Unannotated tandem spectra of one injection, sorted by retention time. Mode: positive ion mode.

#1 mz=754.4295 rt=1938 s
# ProductMz	RelativeIntensity
711.341	1000
631.530	646
363.089	158
223.011	144
736.129	143
448.286	136
737.526	124
532.452	121
461.075	114
655.638	93
466.451	92
443.138	86
473.445	81
613.403	80
205.985	55
656.616	41
264.139	39
694.575	38
612.772	37
712.121	32
312.371	25
671.615	24

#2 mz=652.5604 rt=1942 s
# ProductMz	RelativeIntensity
342.322	1000
634.592	968
368.256	705
592.508	614
620.458	417
199.232	348
384.294	320
367.388	313
171.099	296
147.055	294
322.238	290
294.298	285
311.368	283
237.192	277
369.396	273
241.011	270
554.436	244
188.108	238
198.198	230
164.189	203
477.579	196
346.268	175
594.369	171
251.248	170
165.048	168
315.263	160
196.084	157
607.565	148

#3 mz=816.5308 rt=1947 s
# ProductMz	RelativeIntensity
184.073	1000
341.304	375
395.315	202
633.508	108
675.520	95
657.507	72
299.200	67
729.385	64
310.309	48
185.077	42
517.387	39
639.493	39
317.212	36
465.234	30
155.010	27
271.205	26
631.409	25
466.237	22
186.078	22
95.085	21
757.498	21
335.224	20
257.189	20
109.101	20

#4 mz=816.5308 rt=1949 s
# ProductMz	RelativeIntensity
798.559	1000
675.509	514
729.512	359
757.527	249
780.656	153
799.574	92
676.347	73
482.332	70
341.264	69
631.629	69
728.732	66
773.605	62
755.531	62
657.599	62
183.984	56
756.850	47
639.604	44
649.497	44
562.427	44
532.469	39
496.386	37
737.526	36
313.290	35
674.545	34
513.440	32
550.400	28
784.539	27
530.457	26

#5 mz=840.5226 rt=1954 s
# ProductMz	RelativeIntensity
184.073	1000
341.304	115
207.998	108
294.314	93
124.999	60
657.505	53
120.966	53
95.085	49
109.101	47
91.054	43
105.070	43
131.085	37
93.069	36
699.520	36
167.980	34
185.076	33
117.070	32
119.085	28
133.101	28
121.101	27
107.085	26
681.505	26
392.291	25
310.309	23
95.049	22
145.100	22
135.080	21
169.101	20

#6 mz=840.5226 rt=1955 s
# ProductMz	RelativeIntensity
822.524	1000
655.595	342
699.511	304
781.467	232
804.525	166
797.363	81
681.641	72
779.581	66
341.316	51
823.368	49
753.444	46
742.581	39
717.624	38
633.584	37
183.991	36
572.277	34
449.238	30
786.602	26
207.904	26
782.589	24
482.343	22
663.692	21

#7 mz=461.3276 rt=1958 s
# ProductMz	RelativeIntensity
444.320	1000
443.345	861
322.324	391
378.286	236
360.286	101
208.073	88
206.020	51
233.100	35
266.284	30
445.278	23
170.067	22

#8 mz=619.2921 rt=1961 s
# ProductMz	RelativeIntensity
589.278	1000
563.303	591
507.146	140
279.277	81
417.278	80
473.310	79
361.057	62
601.730	44
245.221	37
363.393	33
600.665	32
533.409	32
425.268	28
551.417	28
527.401	28
564.115	27
529.460	24
583.312	24
335.277	24
341.416	21
265.323	20

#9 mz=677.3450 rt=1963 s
# ProductMz	RelativeIntensity
659.417	1000
233.083	200
341.305	187
371.162	145
319.120	80
204.057	53
329.237	52
155.942	47
173.899	46
232.292	41
200.220	39
370.816	38
325.715	37
175.814	33

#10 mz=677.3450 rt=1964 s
# ProductMz	RelativeIntensity
659.452	1000
371.282	114
619.610	109
592.278	106
617.166	100
370.217	90
379.303	78
667.854	69
323.259	61
615.294	56
613.560	38
519.453	37
477.326	34
579.688	33
281.946	31
487.311	27
641.416	27
378.438	25
284.977	24
264.145	22
335.663	21
266.940	21
505.442	21
280.343	21
329.088	20

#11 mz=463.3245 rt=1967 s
# ProductMz	RelativeIntensity
445.331	1000
446.317	793
444.370	286
322.314	268
380.264	193
323.313	107
379.246	80
362.233	66
210.013	61
208.029	61
361.367	35
378.251	24

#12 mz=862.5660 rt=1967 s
# ProductMz	RelativeIntensity
207.997	1000
775.521	952
721.500	578
164.920	369
184.073	351
819.474	239
471.175	188
120.966	158
655.565	154
677.544	118
679.489	114
703.482	99
443.257	80
491.253	79
722.704	60
206.855	59
846.213	59
523.563	57
220.274	54
101.874	54
422.135	52
443.459	51
119.920	50

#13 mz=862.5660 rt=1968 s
# ProductMz	RelativeIntensity
775.632	1000
819.588	740
721.495	366
777.607	213
844.608	186
655.696	162
677.735	144
803.526	129
593.253	110
599.441	110
739.598	107
640.376	103
761.484	82
801.679	72
764.665	72
592.321	67
817.359	60
207.977	60
760.454	57
559.018	53
804.460	46
556.177	46
776.781	45
832.671	39
845.678	37
542.421	36
219.120	36
598.539	35

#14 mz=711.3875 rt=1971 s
# ProductMz	RelativeIntensity
653.534	1000
613.675	796
652.569	648
693.691	382
612.782	347
626.156	338
591.757	332
329.307	289
692.746	258
526.523	253
626.884	247
404.357	172
433.368	169
428.204	166
615.463	163
520.327	151
651.694	144
425.414	143
427.300	141
668.497	138
621.277	131
654.262	127
345.046	120
665.846	110
655.517	109
578.209	107
588.585	107
675.486	106

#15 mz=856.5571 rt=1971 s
# ProductMz	RelativeIntensity
769.472	1000
184.073	545
465.232	100
463.218	84
341.303	50
485.202	44
207.998	42
576.703	36
800.320	35
768.511	31
359.698	30
250.773	29
307.904	28

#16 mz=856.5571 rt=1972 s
# ProductMz	RelativeIntensity
769.564	1000
838.697	365
715.535	197
770.423	138
671.665	115
820.716	108
797.554	100
572.266	91
771.208	90
813.634	77
184.126	62
742.483	38
826.109	38
720.329	30
618.673	29
573.383	27
725.968	27
463.161	26
728.303	26
525.694	25
747.723	25
758.367	24
321.069	24
550.387	24
844.403	23
498.310	22
429.297	22
772.731	22

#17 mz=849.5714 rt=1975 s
# ProductMz	RelativeIntensity
786.576	1000
568.318	877
350.140	561
831.658	127
806.588	85
219.159	79
567.309	72
791.491	57
730.384	52
764.521	41
512.475	34
726.437	33
762.632	32
674.657	29
805.481	28
751.422	27
748.726	25
702.506	24
707.727	22

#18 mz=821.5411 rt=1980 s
# ProductMz	RelativeIntensity
184.073	1000
384.152	151
185.076	137
385.156	128
603.320	68
335.259	51
778.470	49
535.949	46
173.005	40
422.838	37
725.915	36
216.803	33
149.043	33
725.830	31
154.855	30

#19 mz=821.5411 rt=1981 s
# ProductMz	RelativeIntensity
603.275	1000
803.737	541
184.003	470
778.531	329
384.201	241
385.206	221
680.758	161
762.732	147
777.571	135
779.408	128
736.290	127
396.358	104
785.712	103
636.816	91
386.817	89
792.074	79
692.599	77
662.817	75
370.115	75
698.672	71
515.116	70
570.369	69
651.737	63
518.529	62
654.511	62
638.429	56
697.259	53
723.860	51

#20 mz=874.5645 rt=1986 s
# ProductMz	RelativeIntensity
689.663	1000
856.705	983
787.603	813
815.546	246
789.489	201
733.599	198
788.569	146
852.785	142
525.004	132
392.257	106
746.659	105
568.193	103
687.772	101
524.296	96
678.625	93
838.715	93
830.624	86
817.653	84
842.911	81
759.479	77
790.255	72
574.090	72
824.692	70
592.297	67
816.498	63
760.532	59
498.421	56
742.402	53

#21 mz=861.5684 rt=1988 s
# ProductMz	RelativeIntensity
219.173	1000
163.111	850
107.049	456
592.264	224
486.221	221
184.073	208
207.997	175
498.222	146
213.090	146
227.201	101
283.260	85
544.161	62
417.654	57
108.915	55
95.971	55
243.882	53
573.123	53
148.857	53
287.888	52
362.678	51
114.867	50
98.922	48
90.057	43

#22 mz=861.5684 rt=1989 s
# ProductMz	RelativeIntensity
592.255	1000
648.332	261
843.596	171
486.242	86
818.557	67
219.110	63
774.629	61
498.190	59
509.231	57
704.321	49
676.748	48
844.619	45
283.286	40
227.178	33
592.990	31
212.976	30
817.640	29
255.261	29
720.605	27
483.271	25
802.646	23
605.434	22
733.239	22
658.682	22
673.768	21
852.421	20

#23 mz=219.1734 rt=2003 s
# ProductMz	RelativeIntensity
163.150	1000
201.156	872
161.129	276
105.041	257
145.083	217
177.001	169
135.161	159
203.157	106
137.111	84
121.104	58
150.098	50

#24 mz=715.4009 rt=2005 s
# ProductMz	RelativeIntensity
715.402	1000
603.277	706
659.339	204
547.214	123

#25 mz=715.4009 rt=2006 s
# ProductMz	RelativeIntensity
659.361	1000
603.357	93
660.582	29

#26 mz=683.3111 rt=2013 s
# ProductMz	RelativeIntensity
666.336	1000
638.460	257
665.691	195
498.422	59
309.238	56
664.726	49
585.661	42
625.643	38
354.278	37
637.490	37
639.550	36
671.010	35
623.538	33
291.300	31
620.126	28
393.368	23
424.847	22
189.103	21

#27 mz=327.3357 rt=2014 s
# ProductMz	RelativeIntensity
98.984	1000
174.992	199
164.920	148
233.035	140
153.070	96
128.953	60
251.048	60
109.101	47
148.861	42

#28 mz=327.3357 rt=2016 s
# ProductMz	RelativeIntensity
250.906	1000
281.262	176
309.263	120
267.178	97
174.947	88
310.145	67
197.032	53
243.102	40
213.083	40
265.224	34
263.225	34
177.177	33
299.204	33
285.104	28
271.256	27
261.327	26
283.068	24
282.188	24
235.123	22
255.183	21
291.108	21
209.099	20

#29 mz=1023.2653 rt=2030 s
# ProductMz	RelativeIntensity
938.508	1000
935.426	746
1004.658	611
936.568	531
902.677	453
946.740	311
1006.006	307
886.569	304
837.609	268
903.573	213
979.633	205
1001.045	201
728.027	199
716.115	187
937.549	167
964.324	161
915.828	160
583.457	160
940.809	157
614.281	153
861.542	153
698.321	144
669.528	140
939.226	136
743.964	135
645.039	134
429.098	133
904.929	129

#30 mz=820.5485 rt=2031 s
# ProductMz	RelativeIntensity
183.998	1000
761.626	490
802.591	455
820.543	455
777.491	301
637.594	164
679.722	142
784.758	69
722.575	68
602.393	64
803.558	63
757.669	61
776.558	58
758.661	46
792.323	44
521.488	40
788.620	40
549.941	39
734.084	39
697.573	38
341.093	35
536.382	34
385.175	30
759.466	30
525.436	30
579.277	28
415.191	28
358.261	27

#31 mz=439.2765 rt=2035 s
# ProductMz	RelativeIntensity
221.110	1000
439.276	156
219.174	145

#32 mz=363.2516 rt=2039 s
# ProductMz	RelativeIntensity
247.062	1000
99.082	252
265.088	213
345.174	202
149.044	160
346.266	67
307.206	54
281.002	44
327.340	33
195.205	28
347.136	25
289.165	24
233.219	21

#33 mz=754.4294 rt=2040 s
# ProductMz	RelativeIntensity
711.435	1000
631.447	614
223.103	166
532.314	151
613.509	127
363.118	90
737.412	90
736.604	81
461.157	76
466.444	64
712.288	62
264.108	60
655.679	60
448.429	47
206.000	39
456.340	36
443.120	35
735.672	34
656.726	30
289.127	26
473.403	23
632.382	22
694.598	20

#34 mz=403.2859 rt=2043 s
# ProductMz	RelativeIntensity
386.245	1000
320.182	498
206.012	244
170.013	105
264.223	45
200.158	39
384.291	35
198.190	34

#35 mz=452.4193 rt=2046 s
# ProductMz	RelativeIntensity
174.148	1000
128.953	145
196.131	136
175.153	86
371.198	72
332.895	71
300.146	69
319.980	67
198.176	58
152.091	57

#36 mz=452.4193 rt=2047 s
# ProductMz	RelativeIntensity
452.419	1000
407.299	163
435.324	147
434.355	90
409.095	28
436.209	28
394.803	23
245.267	22
205.122	21
389.288	20
224.060	18
367.242	17
369.283	17
371.082	16
346.384	15
416.410	15
411.226	15
393.759	14
380.230	14
397.203	12
410.409	12
370.157	12
341.239	11
125.101	10
348.245	10
414.468	9
155.028	9
129.094	8

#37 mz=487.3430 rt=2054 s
# ProductMz	RelativeIntensity
470.355	1000
469.396	839
487.348	545
348.299	380
404.272	310
471.331	113
386.257	109
208.015	96
206.062	58
468.731	52
349.299	31
434.487	26
441.504	23
191.015	20
442.451	20

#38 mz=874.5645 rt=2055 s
# ProductMz	RelativeIntensity
856.629	1000
689.637	827
874.575	421
787.568	257
227.215	193
857.537	171
789.514	112
842.506	107
788.416	92
865.692	67
795.700	65
662.261	62
852.639	59
816.497	53
311.357	51
838.716	50
802.677	49
855.497	48
829.187	47
676.562	47
589.698	44
761.155	40
830.125	38
507.095	37
524.390	36
688.773	36
774.495	34
746.527	31

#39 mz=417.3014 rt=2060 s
# ProductMz	RelativeIntensity
400.274	1000
334.233	566
417.303	529
206.011	240
170.139	109
212.178	41
214.195	39
278.337	30
401.236	24

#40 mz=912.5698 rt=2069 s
# ProductMz	RelativeIntensity
509.203	1000
510.206	922
528.216	458
527.213	420
385.272	146
176.992	112
124.937	78
584.240	55
374.213	53
583.238	53
373.209	50
198.973	38
562.265	32
838.428	32
142.948	30
561.255	21
825.437	21

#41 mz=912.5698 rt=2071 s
# ProductMz	RelativeIntensity
509.201	1000
510.205	505
385.236	446
511.264	72
867.565	35
527.339	33
825.622	30
528.233	28
894.592	27

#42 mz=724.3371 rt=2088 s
# ProductMz	RelativeIntensity
625.544	1000
626.574	320
706.628	294
603.619	185
666.763	170
665.431	110
604.929	100
705.943	94
539.459	88
714.971	77
600.529	77
679.482	73
681.577	73
707.769	66
548.537	57
639.672	48
321.253	46
591.385	44
443.533	44
628.462	40
583.548	37
694.707	35
555.218	34
660.591	31
329.033	30
610.628	30
581.532	30
582.656	29

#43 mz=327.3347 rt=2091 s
# ProductMz	RelativeIntensity
250.929	1000
309.188	206
281.220	192
267.096	94
175.062	63
282.081	52
272.287	48
253.275	48
244.875	41
122.940	37
299.126	34
201.220	30
151.178	28
166.181	27
283.194	25
285.087	24
112.941	21
229.068	20

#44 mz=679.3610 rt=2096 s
# ProductMz	RelativeIntensity
661.407	1000
662.441	344
621.263	307
606.431	225
634.979	144
643.478	117
549.298	101
634.294	98
660.545	87
417.069	84
644.572	59
192.899	55
619.360	54
410.268	50
461.351	48
501.213	46
416.262	44
585.363	44
645.584	43
508.218	43
513.346	41
610.386	39
253.166	38
605.171	37
341.767	36
621.995	35
639.287	35
195.101	33

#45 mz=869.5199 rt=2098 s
# ProductMz	RelativeIntensity
684.756	1000
810.490	728
782.595	701
784.550	508
697.666	388
587.215	363
667.844	327
728.610	308
486.280	291
851.582	266
847.695	226
824.008	214
487.364	207
646.540	205
604.339	205
618.517	201
526.330	194
661.842	174
771.678	171
387.320	168
809.579	168
613.250	165
742.242	164
564.402	161
769.385	158
577.501	157
436.442	153
465.113	150

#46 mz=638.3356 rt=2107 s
# ProductMz	RelativeIntensity
582.244	1000
526.182	456
393.084	207
621.310	205
581.240	155
394.088	126
337.024	102
338.026	68
525.170	61
213.261	50
377.092	49
230.244	44
536.605	43
400.182	43
144.033	42
580.864	41
175.209	39
389.774	38
355.762	36
488.583	36

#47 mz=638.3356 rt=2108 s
# ProductMz	RelativeIntensity
582.233	1000
621.344	724
581.254	123
526.239	43
593.807	41
553.164	36
583.442	31
393.003	22

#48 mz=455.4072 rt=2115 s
# ProductMz	RelativeIntensity
437.462	1000
438.357	530
326.356	473
399.155	454
223.039	217
311.341	164
414.189	131
313.349	122
207.082	114
363.215	103
383.448	102
279.187	101
419.367	98
411.330	82
280.018	82
310.358	80
318.110	78
270.094	78
232.103	77
323.331	75
199.092	74
400.120	61
353.234	61
314.290	56
439.126	53
233.165	50
423.301	44
369.838	44

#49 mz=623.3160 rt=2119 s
# ProductMz	RelativeIntensity
567.320	1000
434.205	758
435.196	583
511.256	378
566.385	310
433.207	306
510.255	252
378.122	94
336.235	90
337.259	79
272.193	74
455.224	66
271.252	64
352.201	58
377.173	56
279.114	56
379.175	56
273.225	55
241.186	53
335.258	53
280.100	50
454.182	48
509.487	48
296.114	44
215.212	40
242.184	39
245.033	35
281.213	33

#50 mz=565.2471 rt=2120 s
# ProductMz	RelativeIntensity
509.215	1000
335.153	198
271.140	103
453.127	79
279.072	59
241.176	45
215.156	42

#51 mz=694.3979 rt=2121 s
# ProductMz	RelativeIntensity
638.220	1000
610.189	702
353.320	586
581.994	558
551.514	529
553.094	433
606.647	354
501.412	345
408.028	309
597.626	296
639.049	291
622.518	287
361.193	284
621.734	268
664.366	266
258.147	211
637.049	196

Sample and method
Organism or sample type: Mus musculus
Instrument: LTQ Orbitrap Velos
Study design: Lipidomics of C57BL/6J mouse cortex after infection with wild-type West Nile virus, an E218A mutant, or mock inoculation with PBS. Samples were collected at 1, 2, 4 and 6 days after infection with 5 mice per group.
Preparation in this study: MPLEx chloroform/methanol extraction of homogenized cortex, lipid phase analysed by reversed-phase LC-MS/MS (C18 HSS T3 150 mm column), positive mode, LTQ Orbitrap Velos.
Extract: MPLEx chloroform/methanol, lipid phase
Method: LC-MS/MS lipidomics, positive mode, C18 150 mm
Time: 4 days
Strain: C57BL/6J
Material: brain cortex
Treatment: West Nile virus E218A mutant
Data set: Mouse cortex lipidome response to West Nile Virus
